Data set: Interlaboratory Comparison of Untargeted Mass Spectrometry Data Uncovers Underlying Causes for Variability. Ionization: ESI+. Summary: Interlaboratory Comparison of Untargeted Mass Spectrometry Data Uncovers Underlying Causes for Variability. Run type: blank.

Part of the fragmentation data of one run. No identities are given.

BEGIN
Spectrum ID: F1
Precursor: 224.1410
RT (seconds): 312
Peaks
mz 60.081 intens 3
mz 79.056 intens 7
mz 91.054 intens 3
mz 93.070 intens 27
mz 97.970 intens 5
mz 101.952 intens 7
mz 102.926 intens 4
mz 119.049 intens 4
mz 121.065 intens 23
mz 141.936 intens 4
mz 141.957 intens 3
mz 165.055 intens 100
mz 166.060 intens 7
mz 182.965 intens 6
END

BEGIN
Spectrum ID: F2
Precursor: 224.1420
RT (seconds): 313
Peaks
mz 79.057 intens 8
mz 93.071 intens 22
mz 97.970 intens 5
mz 99.969 intens 2
mz 101.951 intens 9
mz 102.927 intens 3
mz 119.051 intens 4
mz 121.065 intens 29
mz 137.964 intens 4
mz 141.935 intens 3
mz 147.046 intens 2
mz 165.055 intens 100
mz 166.061 intens 5
mz 167.060 intens 2
END

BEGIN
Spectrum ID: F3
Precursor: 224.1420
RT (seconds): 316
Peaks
mz 60.080 intens 4
mz 79.055 intens 13
mz 93.070 intens 27
mz 97.968 intens 11
mz 99.970 intens 4
mz 101.950 intens 11
mz 102.928 intens 4
mz 119.049 intens 5
mz 121.067 intens 34
mz 122.068 intens 5
mz 137.963 intens 6
mz 165.055 intens 100
mz 166.058 intens 12
mz 182.961 intens 5
END

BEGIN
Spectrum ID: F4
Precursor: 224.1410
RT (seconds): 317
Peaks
mz 58.066 intens 2
mz 60.081 intens 4
mz 79.056 intens 8
mz 93.071 intens 30
mz 97.968 intens 6
mz 101.951 intens 8
mz 119.049 intens 5
mz 121.067 intens 28
mz 137.964 intens 4
mz 138.972 intens 5
mz 149.024 intens 2
mz 165.056 intens 100
mz 166.058 intens 10
mz 182.962 intens 5
END

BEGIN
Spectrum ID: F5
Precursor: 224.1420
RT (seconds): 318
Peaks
mz 60.081 intens 5
mz 79.055 intens 8
mz 91.056 intens 4
mz 93.072 intens 36
mz 97.970 intens 8
mz 101.953 intens 9
mz 109.102 intens 3
mz 119.052 intens 5
mz 121.066 intens 28
mz 137.964 intens 4
mz 138.973 intens 4
mz 165.055 intens 100
mz 166.057 intens 9
mz 182.962 intens 4
END

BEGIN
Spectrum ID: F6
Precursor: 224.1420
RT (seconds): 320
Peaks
mz 79.054 intens 6
mz 93.070 intens 29
mz 97.969 intens 7
mz 101.951 intens 12
mz 102.927 intens 4
mz 121.067 intens 31
mz 138.971 intens 3
mz 141.960 intens 4
mz 165.056 intens 100
mz 166.059 intens 10
mz 182.966 intens 4
mz 207.029 intens 8
mz 207.038 intens 5
mz 208.032 intens 4
END

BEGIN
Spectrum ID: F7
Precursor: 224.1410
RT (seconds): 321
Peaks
mz 79.055 intens 7
mz 93.071 intens 42
mz 95.086 intens 5
mz 97.970 intens 7
mz 101.951 intens 12
mz 102.926 intens 5
mz 119.052 intens 4
mz 121.066 intens 33
mz 137.964 intens 6
mz 138.974 intens 6
mz 165.055 intens 100
mz 166.059 intens 12
mz 207.033 intens 34
mz 208.033 intens 8
END

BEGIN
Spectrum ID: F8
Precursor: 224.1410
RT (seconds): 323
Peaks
mz 79.056 intens 6
mz 91.054 intens 4
mz 93.071 intens 25
mz 101.952 intens 8
mz 119.050 intens 5
mz 121.067 intens 21
mz 138.971 intens 3
mz 165.055 intens 94
mz 166.061 intens 10
mz 191.000 intens 3
mz 207.034 intens 100
mz 208.035 intens 31
mz 209.010 intens 4
mz 209.031 intens 20
END

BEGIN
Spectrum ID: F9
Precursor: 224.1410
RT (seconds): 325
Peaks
mz 79.055 intens 10
mz 93.071 intens 32
mz 97.970 intens 7
mz 101.951 intens 6
mz 119.049 intens 5
mz 121.067 intens 30
mz 165.056 intens 100
mz 166.058 intens 9
mz 182.962 intens 6
mz 192.982 intens 5
mz 207.032 intens 87
mz 208.034 intens 21
mz 209.012 intens 5
mz 209.032 intens 16
END

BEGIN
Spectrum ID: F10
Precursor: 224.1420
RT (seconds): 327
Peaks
mz 79.055 intens 9
mz 93.071 intens 32
mz 97.968 intens 7
mz 99.969 intens 5
mz 101.952 intens 11
mz 119.049 intens 4
mz 121.065 intens 26
mz 137.964 intens 5
mz 138.971 intens 6
mz 141.938 intens 5
mz 165.055 intens 100
mz 166.059 intens 11
mz 207.032 intens 14
mz 208.036 intens 4
END

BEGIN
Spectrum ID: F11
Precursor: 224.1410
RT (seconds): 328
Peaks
mz 58.065 intens 6
mz 79.055 intens 9
mz 91.056 intens 6
mz 93.071 intens 37
mz 97.970 intens 7
mz 100.113 intens 11
mz 101.951 intens 14
mz 119.042 intens 6
mz 121.067 intens 32
mz 141.960 intens 6
mz 143.120 intens 7
mz 165.055 intens 100
mz 166.060 intens 14
mz 207.034 intens 10
END

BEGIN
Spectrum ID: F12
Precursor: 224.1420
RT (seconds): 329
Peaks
mz 79.055 intens 7
mz 93.071 intens 30
mz 97.969 intens 5
mz 100.113 intens 44
mz 101.116 intens 5
mz 101.950 intens 7
mz 121.066 intens 34
mz 138.973 intens 5
mz 141.939 intens 5
mz 143.118 intens 19
mz 165.056 intens 100
mz 166.059 intens 8
mz 182.963 intens 6
mz 207.032 intens 8
END

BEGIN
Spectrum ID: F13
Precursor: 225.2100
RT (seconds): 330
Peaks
mz 79.055 intens 8
mz 83.087 intens 9
mz 93.070 intens 19
mz 94.073 intens 5
mz 99.968 intens 3
mz 100.113 intens 100
mz 101.118 intens 8
mz 101.951 intens 13
mz 102.926 intens 3
mz 119.050 intens 3
mz 121.067 intens 14
mz 143.118 intens 28
mz 165.055 intens 56
mz 166.057 intens 10
END

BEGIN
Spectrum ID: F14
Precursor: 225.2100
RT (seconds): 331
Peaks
mz 83.086 intens 11
mz 93.070 intens 4
mz 100.113 intens 100
mz 101.117 intens 7
mz 101.950 intens 4
mz 121.064 intens 5
mz 143.119 intens 29
mz 165.055 intens 18
mz 166.057 intens 4
END

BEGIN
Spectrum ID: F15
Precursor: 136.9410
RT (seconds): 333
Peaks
mz 80.974 intens 22
mz 98.962 intens 11
mz 98.985 intens 100
END

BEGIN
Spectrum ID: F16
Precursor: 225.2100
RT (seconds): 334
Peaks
mz 83.086 intens 10
mz 93.070 intens 9
mz 100.113 intens 100
mz 101.117 intens 5
mz 101.951 intens 6
mz 119.050 intens 3
mz 121.065 intens 8
mz 143.118 intens 35
mz 165.055 intens 36
mz 166.058 intens 7
END

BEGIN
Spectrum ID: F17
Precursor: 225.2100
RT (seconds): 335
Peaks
mz 61.041 intens 8
mz 79.054 intens 7
mz 83.087 intens 12
mz 93.071 intens 26
mz 99.969 intens 5
mz 100.114 intens 100
mz 101.117 intens 7
mz 101.951 intens 11
mz 121.066 intens 20
mz 143.119 intens 28
mz 144.123 intens 12
mz 165.055 intens 70
mz 166.059 intens 17
mz 183.965 intens 3
END

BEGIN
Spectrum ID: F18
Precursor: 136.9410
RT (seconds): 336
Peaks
mz 80.974 intens 14
mz 98.962 intens 12
mz 98.985 intens 100
mz 99.964 intens 1
END

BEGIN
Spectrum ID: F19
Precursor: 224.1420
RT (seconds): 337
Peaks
mz 58.065 intens 4
mz 79.055 intens 9
mz 83.085 intens 4
mz 93.070 intens 28
mz 100.113 intens 38
mz 101.951 intens 7
mz 102.927 intens 6
mz 119.049 intens 4
mz 121.065 intens 28
mz 122.070 intens 5
mz 143.118 intens 11
mz 165.056 intens 100
mz 166.058 intens 7
mz 182.962 intens 5
END

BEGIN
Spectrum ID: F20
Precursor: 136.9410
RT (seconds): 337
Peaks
mz 62.963 intens 1
mz 80.974 intens 20
mz 98.963 intens 13
mz 98.985 intens 100
END

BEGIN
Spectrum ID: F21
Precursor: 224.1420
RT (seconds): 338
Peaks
mz 83.087 intens 5
mz 93.071 intens 29
mz 99.972 intens 4
mz 100.113 intens 27
mz 101.951 intens 11
mz 102.926 intens 5
mz 119.049 intens 4
mz 121.066 intens 24
mz 122.070 intens 4
mz 143.119 intens 4
mz 165.055 intens 100
mz 166.059 intens 10
mz 182.962 intens 7
mz 207.034 intens 4
END

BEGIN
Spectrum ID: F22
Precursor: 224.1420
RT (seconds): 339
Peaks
mz 79.053 intens 7
mz 83.086 intens 4
mz 93.071 intens 28
mz 99.971 intens 5
mz 100.114 intens 24
mz 101.950 intens 13
mz 119.048 intens 4
mz 121.066 intens 27
mz 138.970 intens 4
mz 141.935 intens 4
mz 143.119 intens 9
mz 165.055 intens 100
mz 166.059 intens 7
mz 182.965 intens 4
END

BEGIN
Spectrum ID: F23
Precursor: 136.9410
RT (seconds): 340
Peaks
mz 80.974 intens 13
mz 98.962 intens 12
mz 98.985 intens 100
END

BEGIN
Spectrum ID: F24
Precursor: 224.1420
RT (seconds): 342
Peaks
mz 79.054 intens 8
mz 93.071 intens 30
mz 94.073 intens 4
mz 97.969 intens 5
mz 100.114 intens 22
mz 101.951 intens 6
mz 102.926 intens 6
mz 119.048 intens 5
mz 121.066 intens 24
mz 122.067 intens 4
mz 143.119 intens 6
mz 165.056 intens 100
mz 166.058 intens 7
mz 182.967 intens 4
END

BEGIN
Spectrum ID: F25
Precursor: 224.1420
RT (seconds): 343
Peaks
mz 60.082 intens 5
mz 79.055 intens 17
mz 93.071 intens 40
mz 97.970 intens 6
mz 100.113 intens 20
mz 101.950 intens 9
mz 102.927 intens 8
mz 119.050 intens 4
mz 121.066 intens 39
mz 122.066 intens 6
mz 143.120 intens 10
mz 165.055 intens 100
mz 166.058 intens 14
mz 182.961 intens 6
END

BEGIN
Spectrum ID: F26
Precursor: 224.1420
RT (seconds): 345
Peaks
mz 58.066 intens 5
mz 79.054 intens 12
mz 93.071 intens 28
mz 97.969 intens 4
mz 100.113 intens 12
mz 101.949 intens 6
mz 102.928 intens 5
mz 119.048 intens 4
mz 121.066 intens 31
mz 122.071 intens 4
mz 138.971 intens 4
mz 165.055 intens 100
mz 166.058 intens 10
mz 182.963 intens 4
END

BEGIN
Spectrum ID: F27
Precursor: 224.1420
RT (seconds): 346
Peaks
mz 79.054 intens 7
mz 93.070 intens 36
mz 94.074 intens 8
mz 97.969 intens 4
mz 100.113 intens 12
mz 101.956 intens 3
mz 119.048 intens 4
mz 121.065 intens 27
mz 137.961 intens 4
mz 138.969 intens 5
mz 141.961 intens 4
mz 165.056 intens 100
mz 166.060 intens 7
mz 182.964 intens 4
END

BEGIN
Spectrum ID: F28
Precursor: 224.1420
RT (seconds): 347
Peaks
mz 79.054 intens 9
mz 91.056 intens 5
mz 93.071 intens 33
mz 100.114 intens 14
mz 101.951 intens 13
mz 102.928 intens 4
mz 119.051 intens 4
mz 121.066 intens 26
mz 122.071 intens 6
mz 137.964 intens 7
mz 138.974 intens 5
mz 165.055 intens 100
mz 166.058 intens 5
mz 182.963 intens 6
END

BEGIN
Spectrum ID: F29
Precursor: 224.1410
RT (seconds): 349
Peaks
mz 58.064 intens 5
mz 79.054 intens 8
mz 91.055 intens 11
mz 93.070 intens 37
mz 97.969 intens 4
mz 99.969 intens 5
mz 100.113 intens 10
mz 101.951 intens 8
mz 102.925 intens 5
mz 121.066 intens 32
mz 122.071 intens 6
mz 165.056 intens 100
mz 166.057 intens 9
mz 182.965 intens 5
END

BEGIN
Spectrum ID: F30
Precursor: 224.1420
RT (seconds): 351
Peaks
mz 60.081 intens 4
mz 79.055 intens 11
mz 83.085 intens 4
mz 91.053 intens 4
mz 93.071 intens 29
mz 100.112 intens 10
mz 101.951 intens 8
mz 121.066 intens 27
mz 137.966 intens 8
mz 138.971 intens 4
mz 149.024 intens 5
mz 165.055 intens 100
mz 166.059 intens 9
mz 207.030 intens 4
END

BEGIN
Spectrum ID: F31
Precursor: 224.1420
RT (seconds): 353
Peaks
mz 79.055 intens 8
mz 93.071 intens 31
mz 95.087 intens 4
mz 100.114 intens 12
mz 101.949 intens 9
mz 102.926 intens 4
mz 121.065 intens 24
mz 137.965 intens 5
mz 141.936 intens 5
mz 143.115 intens 5
mz 149.024 intens 4
mz 165.056 intens 100
mz 166.058 intens 12
mz 182.961 intens 6
END

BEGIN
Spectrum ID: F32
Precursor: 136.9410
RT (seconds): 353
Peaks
mz 80.974 intens 19
mz 98.962 intens 12
mz 98.985 intens 100
END

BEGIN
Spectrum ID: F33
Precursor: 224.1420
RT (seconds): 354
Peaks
mz 60.082 intens 4
mz 79.055 intens 7
mz 93.071 intens 44
mz 94.073 intens 3
mz 100.114 intens 15
mz 101.951 intens 9
mz 119.049 intens 5
mz 121.065 intens 39
mz 122.069 intens 5
mz 137.967 intens 8
mz 138.970 intens 3
mz 165.056 intens 100
mz 166.060 intens 9
mz 182.959 intens 3
END

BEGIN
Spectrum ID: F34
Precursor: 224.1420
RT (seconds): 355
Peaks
mz 58.067 intens 4
mz 79.055 intens 4
mz 93.071 intens 30
mz 97.972 intens 3
mz 100.113 intens 16
mz 101.948 intens 9
mz 102.927 intens 7
mz 119.051 intens 4
mz 121.065 intens 28
mz 141.934 intens 5
mz 143.119 intens 6
mz 165.056 intens 100
mz 166.060 intens 6
mz 182.962 intens 5
END

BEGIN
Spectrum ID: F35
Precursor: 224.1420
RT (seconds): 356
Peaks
mz 60.079 intens 3
mz 79.054 intens 6
mz 91.055 intens 6
mz 93.071 intens 25
mz 99.970 intens 6
mz 100.112 intens 14
mz 101.951 intens 8
mz 102.927 intens 8
mz 121.066 intens 24
mz 137.968 intens 3
mz 143.117 intens 3
mz 165.056 intens 100
mz 166.061 intens 5
mz 182.963 intens 4
END

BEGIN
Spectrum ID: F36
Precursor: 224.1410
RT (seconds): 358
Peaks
mz 58.065 intens 4
mz 79.056 intens 7
mz 93.071 intens 29
mz 95.087 intens 3
mz 100.113 intens 9
mz 101.950 intens 8
mz 102.926 intens 6
mz 119.050 intens 3
mz 121.065 intens 29
mz 122.068 intens 5
mz 143.113 intens 5
mz 165.056 intens 100
mz 166.059 intens 10
mz 182.963 intens 3
END

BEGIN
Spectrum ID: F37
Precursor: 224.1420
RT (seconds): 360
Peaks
mz 79.054 intens 4
mz 91.056 intens 4
mz 93.070 intens 23
mz 94.074 intens 5
mz 100.113 intens 14
mz 101.950 intens 7
mz 102.925 intens 4
mz 119.050 intens 8
mz 121.067 intens 28
mz 141.936 intens 4
mz 143.120 intens 4
mz 165.055 intens 100
mz 166.060 intens 5
mz 182.966 intens 6
END

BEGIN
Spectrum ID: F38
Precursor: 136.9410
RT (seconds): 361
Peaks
mz 80.974 intens 19
mz 97.040 intens 2
mz 98.962 intens 12
mz 98.985 intens 100
END

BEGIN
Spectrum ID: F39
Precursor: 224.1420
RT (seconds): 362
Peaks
mz 58.064 intens 5
mz 60.080 intens 3
mz 79.055 intens 11
mz 91.054 intens 4
mz 93.071 intens 22
mz 100.113 intens 17
mz 101.950 intens 8
mz 102.926 intens 5
mz 119.048 intens 3
mz 121.065 intens 22
mz 137.964 intens 7
mz 165.056 intens 100
mz 166.058 intens 13
mz 182.963 intens 5
END

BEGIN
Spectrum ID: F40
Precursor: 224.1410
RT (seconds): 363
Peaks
mz 58.065 intens 4
mz 79.055 intens 13
mz 93.071 intens 40
mz 100.115 intens 5
mz 101.115 intens 4
mz 101.951 intens 12
mz 102.927 intens 7
mz 119.046 intens 6
mz 121.066 intens 31
mz 137.968 intens 10
mz 141.938 intens 3
mz 165.056 intens 100
mz 166.058 intens 14
mz 182.964 intens 7
END

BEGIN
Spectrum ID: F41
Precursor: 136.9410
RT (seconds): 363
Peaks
mz 80.974 intens 18
mz 98.961 intens 11
mz 98.985 intens 100
END

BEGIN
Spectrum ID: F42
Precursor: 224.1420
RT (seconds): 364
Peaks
mz 79.055 intens 10
mz 93.070 intens 30
mz 94.073 intens 3
mz 99.970 intens 5
mz 100.113 intens 8
mz 101.951 intens 12
mz 119.050 intens 3
mz 121.065 intens 29
mz 137.965 intens 3
mz 138.972 intens 4
mz 141.935 intens 4
mz 165.056 intens 100
mz 166.059 intens 14
mz 182.965 intens 4
END

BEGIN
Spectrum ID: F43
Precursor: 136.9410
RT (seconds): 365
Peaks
mz 80.974 intens 18
mz 98.962 intens 14
mz 98.985 intens 100
END

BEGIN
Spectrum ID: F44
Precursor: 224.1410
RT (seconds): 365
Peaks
mz 79.055 intens 7
mz 83.086 intens 4
mz 93.070 intens 32
mz 100.112 intens 11
mz 101.951 intens 6
mz 102.926 intens 7
mz 121.067 intens 27
mz 137.964 intens 7
mz 138.973 intens 3
mz 142.981 intens 4
mz 165.055 intens 100
mz 166.058 intens 16
mz 182.964 intens 5
mz 207.032 intens 3
END

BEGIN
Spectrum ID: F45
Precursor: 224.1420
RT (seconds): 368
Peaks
mz 58.067 intens 7
mz 79.055 intens 11
mz 93.070 intens 38
mz 100.113 intens 8
mz 101.950 intens 14
mz 102.094 intens 4
mz 102.927 intens 6
mz 121.067 intens 38
mz 137.963 intens 7
mz 138.973 intens 5
mz 143.117 intens 4
mz 165.056 intens 100
mz 166.062 intens 13
mz 182.962 intens 7
END

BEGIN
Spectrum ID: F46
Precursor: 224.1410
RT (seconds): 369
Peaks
mz 93.071 intens 38
mz 94.075 intens 5
mz 99.971 intens 6
mz 100.113 intens 8
mz 101.952 intens 11
mz 102.927 intens 4
mz 119.050 intens 5
mz 121.066 intens 36
mz 122.072 intens 4
mz 137.965 intens 5
mz 141.938 intens 4
mz 143.117 intens 5
mz 165.055 intens 100
mz 166.059 intens 9
END

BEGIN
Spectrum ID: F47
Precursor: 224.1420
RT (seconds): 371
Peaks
mz 58.066 intens 3
mz 60.080 intens 4
mz 79.056 intens 5
mz 93.071 intens 33
mz 100.112 intens 9
mz 101.953 intens 9
mz 102.927 intens 5
mz 119.049 intens 5
mz 121.066 intens 24
mz 137.963 intens 5
mz 141.937 intens 4
mz 149.026 intens 5
mz 165.056 intens 100
mz 166.059 intens 15
END

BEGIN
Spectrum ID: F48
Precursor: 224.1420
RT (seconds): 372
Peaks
mz 60.080 intens 3
mz 79.054 intens 12
mz 93.071 intens 34
mz 97.969 intens 4
mz 99.969 intens 3
mz 100.114 intens 10
mz 101.951 intens 6
mz 102.927 intens 7
mz 119.050 intens 4
mz 121.067 intens 25
mz 137.967 intens 5
mz 165.056 intens 100
mz 166.057 intens 9
mz 182.962 intens 4
END

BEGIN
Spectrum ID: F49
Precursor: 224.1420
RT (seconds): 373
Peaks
mz 58.064 intens 4
mz 79.056 intens 12
mz 91.054 intens 4
mz 93.071 intens 38
mz 99.969 intens 5
mz 100.113 intens 7
mz 101.951 intens 12
mz 119.052 intens 3
mz 121.066 intens 27
mz 137.969 intens 4
mz 138.974 intens 6
mz 141.933 intens 3
mz 165.056 intens 100
mz 166.059 intens 10
END

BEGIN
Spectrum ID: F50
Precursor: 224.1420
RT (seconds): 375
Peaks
mz 60.081 intens 5
mz 79.054 intens 9
mz 93.070 intens 25
mz 99.970 intens 4
mz 100.112 intens 10
mz 101.953 intens 8
mz 102.926 intens 3
mz 119.050 intens 4
mz 121.066 intens 31
mz 137.964 intens 7
mz 143.118 intens 4
mz 165.056 intens 100
mz 166.060 intens 9
mz 182.963 intens 6
END

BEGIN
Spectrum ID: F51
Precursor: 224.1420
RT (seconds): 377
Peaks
mz 58.065 intens 6
mz 79.054 intens 5
mz 93.071 intens 26
mz 99.970 intens 5
mz 100.111 intens 8
mz 101.951 intens 9
mz 102.927 intens 7
mz 119.051 intens 6
mz 121.065 intens 34
mz 137.966 intens 6
mz 141.935 intens 8
mz 143.120 intens 4
mz 165.056 intens 100
mz 166.056 intens 8
END

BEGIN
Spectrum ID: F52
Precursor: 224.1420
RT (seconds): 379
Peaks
mz 58.065 intens 8
mz 79.055 intens 11
mz 93.071 intens 30
mz 98.964 intens 3
mz 100.112 intens 9
mz 101.950 intens 15
mz 119.051 intens 4
mz 121.064 intens 42
mz 121.109 intens 3
mz 122.071 intens 5
mz 137.966 intens 5
mz 143.960 intens 4
mz 165.056 intens 100
mz 166.058 intens 15
END

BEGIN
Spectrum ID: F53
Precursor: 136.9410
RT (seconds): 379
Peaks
mz 80.975 intens 18
mz 98.962 intens 11
mz 98.985 intens 100
END

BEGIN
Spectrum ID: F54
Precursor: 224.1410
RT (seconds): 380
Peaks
mz 58.065 intens 5
mz 79.055 intens 7
mz 93.071 intens 27
mz 100.114 intens 7
mz 101.951 intens 7
mz 102.926 intens 5
mz 119.051 intens 5
mz 121.065 intens 31
mz 137.967 intens 6
mz 138.971 intens 6
mz 141.936 intens 5
mz 142.971 intens 6
mz 165.055 intens 100
mz 166.062 intens 10
END

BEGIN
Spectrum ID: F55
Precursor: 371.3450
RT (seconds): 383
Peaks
mz 129.057 intens 1
mz 136.931 intens 5
mz 234.909 intens 30
mz 268.264 intens 100
mz 269.267 intens 19
mz 270.269 intens 2
mz 332.889 intens 1
END

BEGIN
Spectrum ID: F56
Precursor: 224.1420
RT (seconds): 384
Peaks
mz 79.056 intens 5
mz 93.071 intens 26
mz 99.969 intens 5
mz 100.114 intens 5
mz 101.948 intens 6
mz 102.928 intens 4
mz 119.050 intens 4
mz 121.066 intens 25
mz 122.070 intens 5
mz 138.972 intens 4
mz 141.941 intens 4
mz 165.056 intens 100
mz 166.058 intens 6
mz 182.959 intens 8
END

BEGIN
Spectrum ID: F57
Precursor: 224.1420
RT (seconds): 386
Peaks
mz 58.066 intens 5
mz 91.054 intens 4
mz 93.071 intens 28
mz 99.969 intens 6
mz 100.113 intens 8
mz 101.951 intens 7
mz 119.050 intens 6
mz 121.065 intens 27
mz 137.967 intens 6
mz 138.971 intens 5
mz 141.933 intens 4
mz 165.055 intens 100
mz 166.059 intens 6
mz 182.961 intens 3
END

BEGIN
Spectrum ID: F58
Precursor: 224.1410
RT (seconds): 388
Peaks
mz 58.065 intens 5
mz 79.055 intens 9
mz 93.071 intens 31
mz 94.073 intens 5
mz 100.113 intens 7
mz 101.950 intens 11
mz 102.926 intens 5
mz 119.049 intens 4
mz 121.066 intens 22
mz 137.967 intens 10
mz 143.120 intens 5
mz 165.055 intens 100
mz 166.060 intens 12
mz 182.958 intens 4
END

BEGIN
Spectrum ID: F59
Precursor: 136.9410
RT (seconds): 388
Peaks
mz 80.974 intens 19
mz 97.042 intens 2
mz 98.962 intens 13
mz 98.985 intens 100
END

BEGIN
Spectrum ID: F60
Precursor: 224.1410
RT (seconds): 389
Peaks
mz 58.066 intens 4
mz 79.055 intens 9
mz 93.070 intens 41
mz 100.115 intens 6
mz 101.952 intens 7
mz 102.926 intens 5
mz 119.051 intens 4
mz 120.058 intens 3
mz 121.065 intens 36
mz 137.965 intens 7
mz 138.972 intens 5
mz 143.119 intens 3
mz 165.056 intens 100
mz 166.061 intens 14
END

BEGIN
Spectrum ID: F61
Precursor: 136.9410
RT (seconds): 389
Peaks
mz 80.975 intens 17
mz 98.962 intens 11
mz 98.985 intens 100
END

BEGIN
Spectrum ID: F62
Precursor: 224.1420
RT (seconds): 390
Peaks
mz 60.082 intens 4
mz 77.040 intens 6
mz 79.056 intens 5
mz 93.070 intens 32
mz 99.971 intens 6
mz 100.112 intens 7
mz 101.950 intens 6
mz 119.052 intens 7
mz 121.066 intens 36
mz 137.962 intens 7
mz 138.971 intens 6
mz 165.056 intens 100
mz 166.059 intens 11
mz 182.963 intens 4
END

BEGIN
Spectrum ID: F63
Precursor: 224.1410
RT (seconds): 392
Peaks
mz 58.066 intens 4
mz 60.082 intens 5
mz 79.054 intens 6
mz 93.070 intens 30
mz 100.113 intens 12
mz 101.950 intens 4
mz 102.927 intens 4
mz 121.066 intens 32
mz 137.963 intens 4
mz 143.121 intens 4
mz 149.025 intens 4
mz 165.055 intens 100
mz 166.061 intens 16
mz 182.963 intens 8
END

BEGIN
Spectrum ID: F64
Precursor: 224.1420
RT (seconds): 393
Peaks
mz 58.065 intens 6
mz 60.082 intens 7
mz 79.053 intens 5
mz 93.070 intens 27
mz 99.970 intens 5
mz 100.113 intens 8
mz 101.950 intens 11
mz 119.050 intens 7
mz 121.065 intens 35
mz 137.965 intens 7
mz 143.119 intens 4
mz 165.057 intens 100
mz 166.061 intens 9
mz 182.956 intens 6
END

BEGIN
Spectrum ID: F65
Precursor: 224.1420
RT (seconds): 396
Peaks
mz 79.054 intens 6
mz 91.056 intens 4
mz 93.071 intens 29
mz 94.073 intens 6
mz 100.111 intens 4
mz 101.948 intens 11
mz 102.926 intens 5
mz 119.053 intens 4
mz 121.066 intens 28
mz 137.969 intens 7
mz 138.972 intens 6
mz 149.022 intens 5
mz 165.055 intens 100
mz 166.056 intens 10
END

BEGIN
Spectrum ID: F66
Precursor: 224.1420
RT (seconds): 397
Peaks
mz 58.064 intens 5
mz 79.056 intens 7
mz 83.087 intens 6
mz 93.070 intens 41
mz 100.113 intens 11
mz 101.951 intens 9
mz 119.050 intens 9
mz 121.065 intens 31
mz 122.072 intens 4
mz 137.966 intens 5
mz 143.119 intens 4
mz 165.055 intens 100
mz 166.059 intens 8
mz 182.965 intens 6
END

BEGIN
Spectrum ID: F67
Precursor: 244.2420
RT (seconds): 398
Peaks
mz 62.061 intens 83
mz 63.065 intens 5
mz 71.086 intens 10
mz 81.072 intens 5
mz 83.089 intens 5
mz 85.102 intens 10
mz 95.087 intens 20
mz 97.101 intens 5
mz 109.102 intens 12
mz 161.984 intens 5
mz 183.175 intens 19
mz 226.218 intens 34
mz 227.201 intens 100
mz 228.204 intens 15
END

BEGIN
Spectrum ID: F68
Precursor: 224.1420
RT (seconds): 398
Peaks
mz 58.065 intens 5
mz 60.082 intens 6
mz 79.054 intens 7
mz 93.072 intens 33
mz 99.970 intens 3
mz 100.115 intens 5
mz 101.949 intens 4
mz 102.927 intens 5
mz 121.065 intens 27
mz 137.963 intens 5
mz 143.949 intens 3
mz 165.055 intens 100
mz 166.059 intens 9
mz 208.034 intens 4
END

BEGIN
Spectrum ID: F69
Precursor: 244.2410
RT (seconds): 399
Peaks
mz 62.060 intens 74
mz 71.084 intens 26
mz 81.074 intens 11
mz 83.088 intens 11
mz 95.086 intens 10
mz 109.100 intens 35
mz 120.951 intens 8
mz 124.086 intens 11
mz 161.982 intens 13
mz 165.915 intens 9
mz 178.091 intens 12
mz 183.175 intens 11
mz 226.216 intens 21
mz 227.200 intens 100
END

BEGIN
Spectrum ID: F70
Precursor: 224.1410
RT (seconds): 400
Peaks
mz 60.082 intens 5
mz 79.055 intens 6
mz 93.071 intens 30
mz 95.083 intens 3
mz 100.113 intens 7
mz 101.950 intens 7
mz 102.928 intens 7
mz 119.049 intens 6
mz 121.066 intens 27
mz 137.965 intens 6
mz 141.935 intens 4
mz 149.025 intens 3
mz 165.056 intens 100
mz 166.058 intens 8
END

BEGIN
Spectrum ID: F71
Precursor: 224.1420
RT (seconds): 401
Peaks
mz 79.055 intens 11
mz 93.071 intens 26
mz 100.113 intens 9
mz 101.951 intens 12
mz 102.926 intens 6
mz 119.048 intens 5
mz 121.066 intens 22
mz 122.065 intens 3
mz 137.964 intens 5
mz 143.118 intens 4
mz 165.056 intens 100
mz 166.057 intens 7
mz 166.068 intens 5
mz 182.956 intens 4
END

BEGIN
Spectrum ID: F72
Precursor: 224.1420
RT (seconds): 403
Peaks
mz 79.056 intens 5
mz 93.070 intens 32
mz 97.946 intens 4
mz 99.969 intens 4
mz 100.114 intens 3
mz 101.952 intens 5
mz 102.927 intens 4
mz 121.066 intens 25
mz 137.965 intens 4
mz 141.937 intens 5
mz 142.976 intens 4
mz 165.056 intens 100
mz 166.056 intens 7
mz 182.965 intens 7
END

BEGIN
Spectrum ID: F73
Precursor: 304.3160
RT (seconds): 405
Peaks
mz 91.055 intens 43
mz 212.238 intens 100
mz 213.243 intens 11
END

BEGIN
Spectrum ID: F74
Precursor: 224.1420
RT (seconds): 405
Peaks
mz 60.083 intens 5
mz 79.056 intens 7
mz 93.070 intens 36
mz 99.970 intens 4
mz 100.113 intens 9
mz 101.953 intens 7
mz 102.928 intens 4
mz 119.049 intens 6
mz 121.066 intens 27
mz 137.966 intens 8
mz 141.940 intens 5
mz 165.056 intens 100
mz 166.058 intens 18
mz 182.965 intens 5
END

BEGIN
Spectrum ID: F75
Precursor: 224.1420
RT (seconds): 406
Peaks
mz 79.054 intens 7
mz 91.056 intens 4
mz 93.071 intens 28
mz 100.113 intens 5
mz 101.951 intens 7
mz 102.926 intens 4
mz 119.050 intens 4
mz 121.065 intens 35
mz 122.070 intens 5
mz 137.964 intens 6
mz 138.974 intens 5
mz 141.936 intens 5
mz 165.056 intens 100
mz 166.059 intens 9
END

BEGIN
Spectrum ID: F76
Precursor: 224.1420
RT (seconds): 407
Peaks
mz 79.054 intens 6
mz 91.056 intens 5
mz 93.071 intens 40
mz 99.971 intens 5
mz 101.950 intens 9
mz 119.049 intens 6
mz 121.066 intens 35
mz 137.966 intens 5
mz 138.974 intens 6
mz 141.937 intens 6
mz 143.961 intens 4
mz 165.056 intens 100
mz 166.057 intens 9
mz 182.960 intens 5
END

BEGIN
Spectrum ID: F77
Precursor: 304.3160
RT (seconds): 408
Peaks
mz 91.056 intens 38
mz 92.058 intens 6
mz 99.085 intens 5
mz 109.106 intens 5
mz 139.039 intens 6
mz 212.237 intens 100
mz 213.240 intens 16
mz 245.875 intens 7
END

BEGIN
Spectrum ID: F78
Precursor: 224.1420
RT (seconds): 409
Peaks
mz 79.052 intens 7
mz 93.070 intens 39
mz 94.074 intens 8
mz 99.967 intens 3
mz 100.112 intens 10
mz 101.952 intens 10
mz 102.925 intens 7
mz 119.046 intens 5
mz 121.065 intens 44
mz 137.966 intens 6
mz 138.973 intens 6
mz 165.056 intens 100
mz 166.060 intens 17
mz 182.963 intens 6
END

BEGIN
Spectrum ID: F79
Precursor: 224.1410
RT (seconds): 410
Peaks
mz 60.082 intens 3
mz 79.054 intens 6
mz 91.053 intens 8
mz 93.070 intens 31
mz 100.109 intens 4
mz 100.117 intens 3
mz 101.951 intens 11
mz 102.925 intens 6
mz 121.066 intens 21
mz 137.965 intens 6
mz 141.936 intens 4
mz 165.056 intens 100
mz 166.057 intens 5
mz 182.966 intens 3
END

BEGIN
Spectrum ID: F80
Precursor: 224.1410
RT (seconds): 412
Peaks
mz 58.065 intens 5
mz 79.054 intens 8
mz 91.055 intens 3
mz 93.071 intens 31
mz 99.970 intens 6
mz 100.114 intens 8
mz 101.950 intens 6
mz 121.066 intens 25
mz 137.962 intens 5
mz 138.970 intens 7
mz 149.025 intens 4
mz 165.056 intens 100
mz 166.059 intens 4
mz 182.958 intens 4
END

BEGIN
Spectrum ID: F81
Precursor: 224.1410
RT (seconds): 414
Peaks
mz 58.065 intens 7
mz 60.082 intens 8
mz 79.056 intens 13
mz 91.055 intens 8
mz 93.071 intens 39
mz 100.112 intens 10
mz 101.951 intens 11
mz 119.052 intens 10
mz 121.066 intens 46
mz 141.934 intens 8
mz 143.121 intens 7
mz 165.056 intens 100
mz 166.057 intens 13
mz 207.033 intens 18
END

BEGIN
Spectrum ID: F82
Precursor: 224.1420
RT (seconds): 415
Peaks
mz 79.054 intens 7
mz 93.070 intens 26
mz 100.113 intens 9
mz 101.950 intens 6
mz 119.049 intens 5
mz 121.065 intens 28
mz 137.962 intens 7
mz 138.974 intens 5
mz 165.055 intens 100
mz 166.059 intens 8
mz 207.032 intens 57
mz 208.033 intens 15
mz 209.010 intens 5
mz 209.029 intens 10
END

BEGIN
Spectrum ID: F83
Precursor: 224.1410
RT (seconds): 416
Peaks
mz 79.056 intens 6
mz 93.072 intens 24
mz 101.950 intens 4
mz 119.049 intens 4
mz 121.066 intens 23
mz 138.972 intens 5
mz 141.936 intens 4
mz 165.056 intens 69
mz 191.003 intens 7
mz 192.983 intens 8
mz 207.032 intens 100
mz 208.033 intens 38
mz 209.029 intens 25
mz 210.031 intens 4
END

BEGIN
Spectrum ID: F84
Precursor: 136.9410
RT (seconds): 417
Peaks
mz 80.974 intens 18
mz 98.962 intens 11
mz 98.985 intens 100
END

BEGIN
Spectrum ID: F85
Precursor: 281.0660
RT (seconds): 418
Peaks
mz 81.071 intens 36
mz 95.085 intens 31
mz 99.045 intens 100
mz 107.087 intens 23
mz 109.100 intens 41
mz 121.102 intens 16
mz 127.077 intens 17
mz 135.117 intens 18
mz 179.915 intens 24
mz 197.927 intens 60
mz 205.196 intens 19
mz 245.222 intens 22
mz 263.238 intens 28
mz 266.998 intens 41
END

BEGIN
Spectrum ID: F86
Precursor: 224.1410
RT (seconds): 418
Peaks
mz 79.054 intens 6
mz 93.071 intens 16
mz 100.114 intens 5
mz 121.066 intens 19
mz 138.971 intens 3
mz 141.936 intens 3
mz 165.056 intens 52
mz 191.004 intens 5
mz 192.982 intens 6
mz 207.034 intens 100
mz 208.034 intens 35
mz 209.008 intens 7
mz 209.032 intens 28
mz 210.034 intens 5
END

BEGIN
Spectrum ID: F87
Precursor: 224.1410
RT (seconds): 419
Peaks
mz 60.081 intens 6
mz 79.055 intens 8
mz 91.056 intens 3
mz 93.071 intens 37
mz 100.113 intens 15
mz 102.926 intens 7
mz 121.067 intens 38
mz 137.961 intens 6
mz 139.974 intens 4
mz 165.056 intens 100
mz 166.061 intens 7
mz 207.034 intens 39
mz 208.033 intens 20
mz 209.029 intens 12
END

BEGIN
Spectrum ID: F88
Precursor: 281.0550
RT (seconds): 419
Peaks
mz 81.070 intens 18
mz 83.087 intens 18
mz 95.087 intens 20
mz 97.101 intens 19
mz 99.044 intens 62
mz 107.085 intens 22
mz 135.120 intens 40
mz 179.919 intens 25
mz 197.927 intens 100
mz 199.922 intens 32
mz 205.195 intens 23
mz 223.204 intens 15
mz 239.237 intens 18
mz 245.227 intens 31
END

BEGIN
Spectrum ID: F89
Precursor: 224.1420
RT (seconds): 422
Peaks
mz 58.066 intens 6
mz 79.054 intens 6
mz 91.057 intens 4
mz 93.070 intens 35
mz 100.113 intens 9
mz 101.951 intens 6
mz 102.926 intens 7
mz 103.052 intens 4
mz 121.066 intens 29
mz 122.066 intens 4
mz 165.057 intens 100
mz 166.059 intens 11
mz 182.960 intens 4
mz 207.030 intens 9
END

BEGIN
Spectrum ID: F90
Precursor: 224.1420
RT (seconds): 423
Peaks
mz 60.080 intens 5
mz 79.060 intens 6
mz 93.072 intens 44
mz 99.971 intens 5
mz 100.113 intens 5
mz 101.950 intens 13
mz 119.046 intens 5
mz 121.065 intens 32
mz 122.070 intens 6
mz 137.966 intens 5
mz 165.056 intens 100
mz 166.058 intens 17
mz 182.961 intens 6
mz 207.034 intens 11
END

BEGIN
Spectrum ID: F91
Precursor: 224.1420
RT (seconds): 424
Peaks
mz 79.056 intens 9
mz 93.071 intens 32
mz 99.969 intens 5
mz 100.116 intens 8
mz 101.950 intens 6
mz 102.924 intens 4
mz 119.049 intens 5
mz 121.065 intens 24
mz 137.964 intens 7
mz 138.969 intens 8
mz 143.120 intens 5
mz 165.055 intens 100
mz 166.059 intens 11
mz 182.968 intens 6
END
